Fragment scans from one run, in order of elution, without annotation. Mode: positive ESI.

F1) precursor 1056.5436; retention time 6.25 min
245.109 = 100
827.398 = 26
583.323 = 20
827.449 = 19
246.113 = 17
583.289 = 17
828.481 = 14
373.188 = 13
584.319 = 12
827.322 = 11
374.162 = 10
926.503 = 8
440.271 = 8
486.260 = 7
927.435 = 7
373.137 = 7
472.303 = 7
280.195 = 7
828.397 = 7
624.415 = 7
668.320 = 7
852.533 = 7
276.118 = 6
455.256 = 6
183.141 = 6
144.073 = 6
866.487 = 6
962.463 = 6
226.079 = 6
355.141 = 6
263.137 = 6
345.127 = 6
928.482 = 6
204.087 = 6
292.098 = 6
342.169 = 6

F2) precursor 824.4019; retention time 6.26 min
229.145 = 100
491.161 = 59
440.224 = 52
562.175 = 34
534.195 = 27
473.144 = 23
647.285 = 21
275.088 = 20
562.212 = 19
344.160 = 17
230.166 = 14
212.095 = 14
492.153 = 14
245.109 = 12
516.187 = 12
230.147 = 12
376.147 = 12
274.089 = 11
452.167 = 11
344.206 = 10
441.279 = 10
588.298 = 9
441.241 = 9
288.121 = 9
217.084 = 9
230.120 = 9
473.183 = 9
483.261 = 9
247.108 = 9
563.218 = 8
638.329 = 8
213.097 = 8
553.304 = 8
244.114 = 8
213.115 = 8
309.143 = 7

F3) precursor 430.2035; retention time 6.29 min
229.154 = 100
174.058 = 78
230.155 = 26
183.151 = 21
176.058 = 15
170.058 = 11
335.153 = 11
202.051 = 10
225.096 = 10
137.070 = 9
202.111 = 8
306.219 = 8
187.057 = 8
144.079 = 8
382.192 = 8
162.049 = 8
299.095 = 8
147.985 = 7
167.063 = 7
227.099 = 7
130.060 = 7
241.122 = 7
339.171 = 7
197.129 = 6
285.095 = 6
180.089 = 6
154.162 = 6
181.075 = 6
181.136 = 6
252.085 = 6
251.132 = 6
138.056 = 6
182.081 = 6
229.118 = 6
231.082 = 6
386.168 = 6

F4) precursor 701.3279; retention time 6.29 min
229.154 = 100
316.112 = 37
440.247 = 34
288.113 = 27
245.073 = 24
534.220 = 22
245.114 = 21
230.159 = 19
133.088 = 16
647.303 = 16
473.271 = 15
212.099 = 15
644.009 = 14
227.067 = 13
230.110 = 12
413.172 = 11
474.280 = 11
516.204 = 10
412.186 = 10
441.244 = 10
226.156 = 9
629.249 = 9
317.120 = 8
699.284 = 8
167.093 = 8
215.136 = 8
139.088 = 7
500.209 = 7
647.265 = 7
360.192 = 7
698.307 = 7
203.096 = 6
619.302 = 6
332.159 = 6
264.136 = 6
369.140 = 6

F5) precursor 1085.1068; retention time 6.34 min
344.181 = 100
583.321 = 30
926.490 = 26
345.182 = 17
927.496 = 14
1032.603 = 12
584.327 = 11
848.452 = 11
638.347 = 10
472.237 = 9
227.102 = 7
1033.592 = 7
849.460 = 6
928.502 = 6
537.294 = 6
376.190 = 5
585.325 = 5
308.166 = 5
409.237 = 5
245.117 = 5
519.312 = 4
496.312 = 4
473.235 = 4
346.197 = 4
620.342 = 4
342.177 = 4
1034.617 = 4
933.537 = 3
1025.567 = 3
639.347 = 3
619.352 = 3
308.201 = 3
518.295 = 3
455.257 = 3
199.108 = 3
714.359 = 3

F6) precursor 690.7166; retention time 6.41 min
245.113 = 100
229.155 = 50
227.066 = 27
406.193 = 25
583.322 = 25
133.085 = 22
177.112 = 16
246.116 = 16
212.103 = 15
342.178 = 14
455.262 = 14
440.245 = 13
638.354 = 13
584.325 = 12
244.123 = 11
230.154 = 11
472.288 = 8
230.108 = 8
308.159 = 8
534.219 = 7
486.261 = 7
639.359 = 7
227.102 = 6
298.101 = 6
270.110 = 6
191.126 = 6
441.250 = 6
409.239 = 6
555.325 = 6
360.193 = 6
537.304 = 6
343.195 = 5
427.265 = 5
183.110 = 5
195.114 = 5
263.138 = 5

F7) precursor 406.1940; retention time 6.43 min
307.125 = 100
406.191 = 52
308.128 = 14
237.118 = 9
210.074 = 8

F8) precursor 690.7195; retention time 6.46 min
229.153 = 100
245.111 = 84
133.085 = 68
177.111 = 43
583.323 = 36
227.067 = 33
406.192 = 23
212.100 = 23
197.127 = 20
638.339 = 18
440.248 = 17
534.218 = 17
246.113 = 17
230.163 = 16
639.346 = 14
455.262 = 14
342.177 = 13
178.113 = 12
584.317 = 11
647.300 = 11
183.111 = 11
217.136 = 11
191.125 = 11
175.094 = 11
516.201 = 10
235.150 = 10
535.217 = 9
343.203 = 9
441.246 = 9
229.110 = 9
344.186 = 9
620.342 = 8
195.113 = 8
409.242 = 8
173.116 = 8
221.136 = 8

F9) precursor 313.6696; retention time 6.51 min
273.138 = 100
274.141 = 26
206.057 = 24
301.129 = 17
116.075 = 13
254.241 = 9
178.069 = 8
302.130 = 7
311.184 = 7
171.092 = 6
197.999 = 6
293.106 = 5
160.029 = 5
155.112 = 4
194.120 = 4
177.091 = 4
249.118 = 4
159.077 = 4
121.087 = 4
229.063 = 4
207.063 = 4
156.086 = 4
275.152 = 4
223.097 = 4
177.174 = 4
186.073 = 4
225.079 = 4
186.095 = 4
165.106 = 4
184.147 = 4
217.060 = 4
266.154 = 4

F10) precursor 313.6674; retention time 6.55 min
273.141 = 100
206.062 = 50
274.137 = 22
116.072 = 18
301.126 = 16
166.129 = 9
178.064 = 9
205.085 = 8
171.091 = 7
185.109 = 7
302.157 = 7
188.051 = 6
149.064 = 6
183.151 = 6
111.078 = 6
229.101 = 6
275.141 = 5
274.100 = 5
167.092 = 5
230.123 = 5
226.057 = 5
132.102 = 5
117.076 = 5
186.043 = 4
267.100 = 4
288.132 = 4
180.112 = 4
218.119 = 4
295.137 = 4

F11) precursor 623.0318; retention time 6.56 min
623.033 = 100
540.010 = 96
477.993 = 37
558.020 = 30
393.977 = 20
475.991 = 20
413.984 = 18
455.984 = 18
541.015 = 13
331.957 = 12
211.145 = 12
415.981 = 12
273.138 = 11
301.133 = 9
133.090 = 8
351.963 = 7
183.148 = 7
289.948 = 7
457.992 = 7
478.975 = 6
353.962 = 6
395.970 = 6
290.940 = 5
269.947 = 5
416.968 = 5
329.960 = 5
352.945 = 4
287.954 = 4
333.958 = 4
247.932 = 4

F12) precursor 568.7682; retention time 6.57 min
186.116 = 100
284.110 = 57
284.130 = 48
397.192 = 46
133.087 = 40
177.112 = 32
201.122 = 28
312.147 = 26
155.079 = 24
214.110 = 23
285.122 = 17
169.095 = 17
244.137 = 16
369.197 = 16
330.162 = 16
496.252 = 16
229.113 = 14
279.145 = 13
369.230 = 13
141.093 = 12
272.155 = 12
187.129 = 11
230.100 = 11
168.110 = 11
553.308 = 11
300.143 = 11
215.134 = 10
147.105 = 10
363.209 = 10
127.085 = 9
124.077 = 9
202.116 = 9
266.132 = 9
101.062 = 9
191.131 = 9
468.310 = 9

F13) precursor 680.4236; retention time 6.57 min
133.085 = 100
177.111 = 82
147.101 = 32
191.126 = 32
129.089 = 31
173.112 = 27
229.149 = 26
230.107 = 22
132.100 = 21
221.140 = 21
175.096 = 21
239.150 = 19
199.090 = 17
178.112 = 17
101.061 = 17
195.113 = 16
279.172 = 16
622.044 = 15
118.092 = 14
183.150 = 13
127.073 = 13
283.169 = 12
131.090 = 12
217.133 = 11
371.234 = 11
549.313 = 11
134.087 = 10
148.099 = 10
202.120 = 10
151.088 = 10
229.112 = 10
245.122 = 10
495.265 = 10
117.096 = 10
336.201 = 10
103.073 = 9

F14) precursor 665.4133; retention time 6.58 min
133.085 = 100
177.111 = 45
235.156 = 21
117.090 = 20
191.130 = 20
102.068 = 17
132.103 = 15
147.103 = 15
229.155 = 14
101.061 = 14
244.131 = 12
134.092 = 12
173.096 = 12
283.170 = 12
175.100 = 12
161.111 = 11
245.116 = 10
199.094 = 9
305.159 = 9
168.103 = 9
166.091 = 8
451.237 = 8
219.121 = 8
239.135 = 8
309.188 = 8
129.089 = 8
259.160 = 8
187.122 = 8
215.115 = 8
131.108 = 7
165.112 = 7
611.368 = 7
178.117 = 7
146.097 = 7
224.133 = 7
109.072 = 7

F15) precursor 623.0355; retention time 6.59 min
540.003 = 100
623.031 = 82
477.987 = 38
558.016 = 31
475.990 = 24
393.969 = 23
455.988 = 21
415.970 = 15
331.952 = 14
413.977 = 13
273.134 = 13
541.005 = 11
289.943 = 8
351.958 = 8
457.979 = 7
133.085 = 7
353.951 = 6
478.985 = 6
395.968 = 6
301.127 = 5
269.936 = 5
211.144 = 5
291.940 = 5
177.110 = 5
287.947 = 5
333.947 = 4
183.148 = 4
125.991 = 4
229.154 = 4
311.949 = 4
329.956 = 4
290.928 = 4
267.942 = 4
274.931 = 3
416.961 = 3
371.963 = 3

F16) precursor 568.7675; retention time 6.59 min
186.123 = 100
284.125 = 79
397.217 = 37
177.113 = 34
201.122 = 34
214.122 = 29
133.087 = 27
312.159 = 25
141.101 = 17
369.212 = 17
187.120 = 16
169.101 = 15
496.250 = 13
173.122 = 13
313.148 = 12
155.084 = 11
127.080 = 10
102.062 = 10
398.211 = 10
330.160 = 9
266.145 = 8
199.074 = 8
191.124 = 8
147.101 = 8
285.132 = 8
429.188 = 8
183.117 = 8
229.125 = 7
428.133 = 6
230.110 = 6
429.245 = 6
256.136 = 6
272.171 = 6
370.215 = 6
235.157 = 6
221.140 = 6

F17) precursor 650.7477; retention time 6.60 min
133.085 = 100
177.110 = 85
244.128 = 60
648.310 = 25
147.101 = 20
221.137 = 19
229.155 = 17
212.106 = 16
131.069 = 15
390.220 = 15
146.091 = 13
134.087 = 13
175.119 = 12
191.126 = 12
316.182 = 11
283.166 = 11
537.320 = 11
131.092 = 11
239.147 = 11
159.098 = 11
175.099 = 11
243.117 = 11
192.129 = 11
190.114 = 11
230.113 = 10
152.056 = 10
195.110 = 10
147.073 = 9
203.118 = 9
155.094 = 9
173.109 = 9
245.122 = 9
309.187 = 9
118.090 = 9
101.063 = 9
173.098 = 9

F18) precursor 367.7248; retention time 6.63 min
154.123 = 100
182.123 = 69
295.209 = 43
147.081 = 39
267.210 = 31
227.112 = 22
244.129 = 20
155.132 = 14
183.118 = 13
244.101 = 13
293.192 = 11
296.210 = 11
196.116 = 11
207.089 = 11
152.107 = 10
176.115 = 10
130.067 = 9
249.193 = 8
221.146 = 8
110.075 = 8
169.129 = 7
309.150 = 7
183.147 = 7
112.109 = 6
132.074 = 6
149.101 = 6
193.128 = 6
195.042 = 6
211.131 = 6
245.134 = 6
140.063 = 6
95.088 = 6
303.123 = 6
225.172 = 5
241.127 = 5
225.068 = 5

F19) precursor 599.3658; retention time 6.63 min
133.091 = 100
177.115 = 69
191.133 = 37
177.095 = 37
178.113 = 25
199.091 = 24
597.363 = 20
173.099 = 20
131.090 = 19
175.107 = 16
465.272 = 16
129.096 = 16
146.084 = 15
235.150 = 15
153.114 = 15
239.119 = 15
211.149 = 14
151.085 = 14
297.194 = 14
173.127 = 14
221.138 = 13
301.177 = 13
195.116 = 13
191.106 = 13
505.309 = 12
231.093 = 12
342.216 = 12
102.064 = 12
437.188 = 12
214.121 = 11
147.104 = 11
410.244 = 11
173.074 = 11
509.258 = 11
213.123 = 11
451.262 = 11

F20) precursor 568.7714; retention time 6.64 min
186.124 = 100
284.124 = 63
397.207 = 44
201.122 = 32
312.153 = 31
214.118 = 26
369.213 = 22
133.085 = 17
496.274 = 16
169.095 = 14
155.081 = 13
177.111 = 12
398.210 = 12
266.150 = 11
141.102 = 10
285.125 = 10
187.126 = 9
330.166 = 9
299.099 = 8
429.234 = 7
300.153 = 7
313.157 = 7
127.085 = 6
468.279 = 6
428.142 = 5
229.118 = 5
202.123 = 5
256.128 = 5
370.217 = 4
173.122 = 4
527.214 = 4
497.236 = 4
132.101 = 4
301.156 = 3
399.219 = 3
187.070 = 3

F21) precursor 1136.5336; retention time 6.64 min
1136.522 = 100
923.417 = 87
825.437 = 54
397.206 = 52
924.413 = 44
496.279 = 38
826.441 = 30
610.323 = 26
1038.543 = 22
284.123 = 22
625.317 = 21
709.393 = 18
827.432 = 14
710.389 = 13
1039.551 = 13
838.435 = 12
497.237 = 10
497.270 = 10
398.212 = 9
369.211 = 9
925.418 = 8
611.321 = 8
626.322 = 8
311.172 = 7
312.157 = 7
640.289 = 7
1133.500 = 6
542.319 = 6
582.329 = 6
810.479 = 6
711.399 = 6
1040.553 = 6
330.166 = 5
245.115 = 5
839.428 = 5
692.364 = 5

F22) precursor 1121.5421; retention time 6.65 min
1104.491 = 100
594.315 = 68
344.185 = 63
245.111 = 63
827.426 = 48
583.328 = 47
923.431 = 37
926.498 = 34
365.214 = 33
596.321 = 33
1105.529 = 33
231.108 = 32
781.477 = 31
323.167 = 31
230.103 = 31
766.324 = 29
595.290 = 29
233.127 = 27
341.182 = 27
927.482 = 27
244.130 = 27
595.346 = 27
440.269 = 26
210.124 = 26
584.329 = 25
229.116 = 25
513.226 = 24
616.300 = 24
229.148 = 24
524.067 = 23
352.155 = 22
342.244 = 22
550.248 = 22
129.092 = 21
345.187 = 21
383.232 = 21

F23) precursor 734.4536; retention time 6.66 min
177.116 = 100
244.131 = 88
133.084 = 68
295.209 = 52
191.127 = 50
491.330 = 42
229.149 = 42
221.144 = 37
195.117 = 30
154.123 = 30
182.111 = 23
180.101 = 21
492.345 = 21
245.133 = 20
440.254 = 17
287.155 = 16
219.137 = 16
173.125 = 16
296.224 = 15
169.129 = 14
147.103 = 13
129.094 = 13
611.371 = 13
202.122 = 12
201.097 = 12
283.194 = 12
186.106 = 12
203.099 = 12
168.114 = 11
205.132 = 11
211.149 = 11
199.089 = 11
259.155 = 11
173.103 = 11
217.139 = 10
464.351 = 10

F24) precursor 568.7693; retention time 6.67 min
186.126 = 100
284.131 = 57
397.205 = 36
201.126 = 29
312.158 = 29
133.093 = 22
214.117 = 21
169.101 = 15
369.216 = 15
141.111 = 14
496.253 = 13
496.284 = 13
177.119 = 12
266.156 = 10
187.132 = 9
330.177 = 9
155.082 = 8
299.091 = 8
285.138 = 8
468.268 = 7
313.154 = 7
300.153 = 7
429.229 = 7
229.109 = 7
398.214 = 6
256.134 = 6
497.269 = 6
127.088 = 6
229.131 = 6
370.221 = 5
413.221 = 5
215.129 = 5
301.172 = 5
202.118 = 5
399.216 = 5
497.321 = 4

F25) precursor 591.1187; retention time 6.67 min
133.087 = 100
177.113 = 34
129.092 = 17
146.094 = 17
147.110 = 16
199.097 = 15
567.365 = 12
230.121 = 11
224.138 = 11
173.114 = 10
134.089 = 10
102.070 = 10
172.089 = 10
229.149 = 9
237.140 = 9
215.120 = 9
465.296 = 8
187.123 = 8
168.096 = 8
195.112 = 8
205.154 = 8
183.152 = 8
166.102 = 8
235.148 = 8
101.062 = 8
191.121 = 8
326.147 = 8
304.144 = 8
131.075 = 7
153.108 = 7
239.144 = 7
421.219 = 7
247.159 = 7
366.150 = 7
169.124 = 7
509.330 = 7

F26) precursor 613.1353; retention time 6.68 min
133.088 = 100
177.103 = 62
195.112 = 34
221.144 = 27
129.096 = 26
173.093 = 25
199.097 = 24
147.097 = 23
146.088 = 23
117.095 = 22
187.115 = 21
178.115 = 20
283.161 = 20
239.151 = 19
191.116 = 18
131.065 = 18
175.116 = 17
215.128 = 16
377.227 = 16
230.110 = 15
159.100 = 15
191.133 = 15
153.099 = 14
168.127 = 14
200.126 = 13
345.176 = 13
224.128 = 13
170.052 = 13
206.130 = 13
124.079 = 13
231.133 = 12
188.096 = 12
180.103 = 12
451.229 = 12
393.183 = 11
438.221 = 11

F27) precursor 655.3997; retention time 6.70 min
133.088 = 100
177.114 = 86
244.128 = 24
191.130 = 23
129.093 = 23
173.121 = 19
235.160 = 18
199.096 = 18
180.098 = 17
147.104 = 17
131.075 = 15
245.126 = 15
101.060 = 15
134.093 = 15
178.113 = 14
195.122 = 14
221.136 = 14
153.101 = 14
187.135 = 11
309.195 = 11
653.305 = 11
175.136 = 10
146.091 = 10
239.138 = 10
381.254 = 10
219.114 = 10
217.132 = 10
158.094 = 9
611.363 = 9
211.148 = 9
326.205 = 9
363.196 = 9
289.158 = 9
509.321 = 9
202.124 = 9
245.151 = 8

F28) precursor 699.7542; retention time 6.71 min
177.112 = 100
133.085 = 95
191.129 = 29
102.065 = 25
147.099 = 24
153.098 = 20
173.121 = 20
175.104 = 19
229.162 = 19
235.146 = 17
124.081 = 17
199.110 = 17
186.129 = 16
173.102 = 16
253.144 = 15
131.078 = 15
195.116 = 14
129.087 = 14
101.070 = 14
215.128 = 13
221.148 = 13
259.076 = 13
197.138 = 13
669.417 = 12
493.294 = 12
221.131 = 12
283.162 = 11
361.183 = 11
117.093 = 10
389.198 = 10
134.093 = 10
403.234 = 10
201.126 = 10
117.051 = 10
479.311 = 10
225.123 = 10

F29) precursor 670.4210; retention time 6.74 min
133.087 = 100
177.113 = 74
221.141 = 20
129.097 = 20
153.105 = 20
191.132 = 19
147.102 = 19
235.160 = 19
124.079 = 17
173.122 = 16
199.099 = 16
175.099 = 15
131.082 = 14
239.149 = 14
655.404 = 14
103.079 = 13
229.159 = 13
171.109 = 12
180.100 = 12
195.110 = 12
146.095 = 12
244.122 = 11
553.326 = 11
101.063 = 11
134.088 = 11
144.075 = 10
246.155 = 9
109.079 = 8
230.127 = 8
102.065 = 8
113.067 = 8
151.092 = 8
283.179 = 8
327.204 = 8
178.111 = 8
217.117 = 8

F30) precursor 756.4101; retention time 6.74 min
344.182 = 100
176.038 = 82
133.085 = 71
247.074 = 60
490.156 = 59
264.104 = 48
201.124 = 42
177.113 = 39
219.084 = 34
357.125 = 29
267.134 = 27
227.106 = 27
244.095 = 27
200.106 = 26
229.122 = 25
472.157 = 25
129.103 = 24
284.160 = 23
347.142 = 22
375.146 = 22
345.187 = 22
229.151 = 21
603.239 = 21
244.130 = 21
320.160 = 21
357.175 = 20
315.130 = 19
491.150 = 19
221.141 = 16
286.137 = 16
265.113 = 16
245.093 = 16
588.303 = 15
173.109 = 15
209.132 = 15
383.223 = 15

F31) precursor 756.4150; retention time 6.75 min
344.177 = 100
247.073 = 62
176.037 = 55
490.156 = 48
201.123 = 38
177.110 = 38
133.084 = 36
264.103 = 35
219.075 = 32
375.131 = 28
267.132 = 26
229.116 = 25
473.133 = 22
491.159 = 19
357.174 = 18
227.104 = 18
383.222 = 17
315.129 = 16
229.153 = 16
302.167 = 16
221.135 = 16
244.087 = 15
199.095 = 15
472.146 = 14
345.179 = 14
311.136 = 14
440.254 = 14
202.119 = 14
426.157 = 14
523.317 = 13
199.177 = 13
230.121 = 13
622.020 = 13
173.095 = 13
320.154 = 13
245.112 = 13

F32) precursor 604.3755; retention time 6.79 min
133.085 = 100
177.112 = 82
191.127 = 23
146.093 = 17
221.140 = 16
147.101 = 15
129.091 = 15
173.096 = 14
124.081 = 14
188.101 = 13
195.111 = 13
239.141 = 13
235.148 = 12
180.105 = 12
283.171 = 12
102.067 = 11
182.122 = 11
217.124 = 11
151.083 = 10
131.090 = 10
553.317 = 10
523.301 = 10
199.092 = 9
213.107 = 9
175.115 = 8
297.184 = 8
186.103 = 8
197.128 = 8
465.264 = 8
597.341 = 8
134.091 = 8
224.129 = 8
509.299 = 8
249.172 = 7
103.074 = 7
407.221 = 7

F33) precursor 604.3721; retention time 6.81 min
133.087 = 100
177.113 = 93
102.067 = 30
191.128 = 28
129.091 = 26
146.095 = 23
147.100 = 23
221.141 = 19
199.098 = 19
235.156 = 18
124.082 = 17
190.119 = 16
363.202 = 14
283.175 = 14
144.078 = 14
134.086 = 12
159.100 = 12
202.119 = 12
553.315 = 12
117.090 = 12
153.102 = 11
173.114 = 11
205.141 = 11
209.135 = 11
131.074 = 10
158.091 = 10
597.354 = 10
131.089 = 10
197.129 = 10
168.106 = 10
175.107 = 9
215.127 = 9
231.141 = 9
109.070 = 9
193.113 = 9
203.133 = 9

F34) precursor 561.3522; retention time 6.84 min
133.085 = 100
177.112 = 62
191.125 = 27
235.150 = 21
131.090 = 19
102.067 = 17
147.100 = 17
479.282 = 15
221.135 = 15
175.102 = 14
153.100 = 13
199.093 = 12
178.114 = 12
407.218 = 12
146.096 = 12
103.073 = 11
173.103 = 11
229.146 = 10
188.100 = 10
327.198 = 10
345.183 = 9
523.301 = 9
109.074 = 9
509.300 = 9
363.190 = 9
283.175 = 9
419.230 = 8
115.078 = 8
180.105 = 8
239.145 = 8
129.087 = 8
377.213 = 8
553.319 = 8
124.080 = 7
477.270 = 7
142.089 = 7

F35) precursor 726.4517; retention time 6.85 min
133.084 = 100
177.110 = 76
191.123 = 25
235.149 = 23
147.100 = 21
221.139 = 20
146.093 = 20
173.106 = 18
215.134 = 17
202.114 = 16
195.106 = 16
129.090 = 15
239.139 = 15
180.102 = 15
229.152 = 15
246.144 = 14
168.107 = 14
197.787 = 14
178.116 = 13
231.139 = 13
175.098 = 12
213.112 = 11
224.127 = 11
713.418 = 11
124.079 = 10
188.097 = 10
699.425 = 10
103.071 = 10
199.089 = 10
117.086 = 10
253.156 = 10
187.111 = 10
166.084 = 9
208.115 = 9
193.109 = 9
249.161 = 9

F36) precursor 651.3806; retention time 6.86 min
244.124 = 100
133.084 = 26
147.076 = 26
309.180 = 23
177.113 = 16
245.128 = 13
191.121 = 8
310.173 = 6
173.100 = 6
173.119 = 6
227.113 = 6
199.094 = 6
102.067 = 5
129.092 = 5
146.090 = 5
611.376 = 4
239.139 = 4
217.118 = 4
180.104 = 4
625.397 = 4
165.107 = 4
243.120 = 4
202.107 = 4
187.099 = 4
175.113 = 4
131.081 = 3
246.151 = 3
597.325 = 3
153.105 = 3
465.270 = 3
229.149 = 3
567.343 = 3
407.217 = 3
257.135 = 3
178.115 = 3
213.106 = 3

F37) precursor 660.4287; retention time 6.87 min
245.111 = 100
133.083 = 92
177.111 = 82
147.098 = 36
191.126 = 31
267.128 = 21
175.112 = 21
180.108 = 20
221.139 = 20
173.096 = 20
131.084 = 17
217.126 = 17
146.092 = 17
168.105 = 16
102.065 = 15
178.111 = 14
239.144 = 13
246.139 = 13
202.117 = 13
641.361 = 13
195.112 = 12
129.086 = 12
190.116 = 12
197.123 = 11
199.089 = 11
124.079 = 11
187.110 = 11
205.141 = 10
222.135 = 10
407.221 = 10
235.150 = 10
655.373 = 10
283.166 = 10
153.101 = 10
465.266 = 10
166.090 = 10

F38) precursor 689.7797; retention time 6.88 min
133.085 = 100
177.111 = 60
129.089 = 26
191.125 = 24
147.103 = 20
175.108 = 17
221.139 = 15
124.080 = 15
146.092 = 14
173.106 = 14
134.088 = 13
131.072 = 12
235.150 = 12
283.182 = 11
131.088 = 10
195.116 = 10
245.153 = 9
171.103 = 9
127.072 = 9
199.093 = 8
323.210 = 8
132.104 = 8
117.091 = 8
161.113 = 8
180.105 = 8
244.134 = 8
197.118 = 8
509.294 = 7
178.114 = 7
219.117 = 7
101.064 = 7
246.133 = 7
176.109 = 7
465.271 = 7
583.307 = 7
166.090 = 6

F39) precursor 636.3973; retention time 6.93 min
133.085 = 100
177.112 = 73
191.130 = 31
147.101 = 30
131.089 = 21
173.098 = 20
235.155 = 19
146.094 = 18
221.138 = 16
103.075 = 15
129.095 = 14
175.112 = 13
199.092 = 13
195.113 = 13
180.105 = 12
553.332 = 12
175.097 = 12
187.112 = 11
202.113 = 11
178.110 = 11
132.101 = 11
389.220 = 11
124.081 = 10
261.123 = 10
158.090 = 10
509.295 = 9
109.074 = 9
230.107 = 9
172.092 = 9
261.153 = 9
193.117 = 8
239.136 = 8
451.250 = 8
283.179 = 8
153.097 = 8
224.122 = 8

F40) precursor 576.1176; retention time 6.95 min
133.088 = 100
177.113 = 55
191.131 = 32
147.103 = 21
173.112 = 18
153.101 = 18
146.097 = 16
129.092 = 15
131.089 = 15
175.115 = 14
235.157 = 12
102.073 = 11
195.120 = 11
567.351 = 10
124.084 = 10
101.061 = 10
199.095 = 10
131.076 = 10
509.293 = 10
221.142 = 9
239.144 = 9
109.075 = 9
197.126 = 8
205.146 = 8
187.114 = 8
553.333 = 8
134.090 = 8
421.251 = 8
182.124 = 8
217.145 = 8
243.123 = 8
215.132 = 7
168.109 = 7
103.074 = 7
217.116 = 7
479.292 = 7

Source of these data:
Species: Staphylococcus aureus
Instrument: maXis
Study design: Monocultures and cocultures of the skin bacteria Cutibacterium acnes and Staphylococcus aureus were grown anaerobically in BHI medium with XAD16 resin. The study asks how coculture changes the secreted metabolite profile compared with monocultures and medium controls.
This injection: treatment: monoculture; strain: JE2; extract: methanol-water (4:1); medium: BHI with XAD16; method: C18 reversed phase, maXis Q-TOF, ESI positive; material: culture XAD16 extract; setting: anaerobic
Title: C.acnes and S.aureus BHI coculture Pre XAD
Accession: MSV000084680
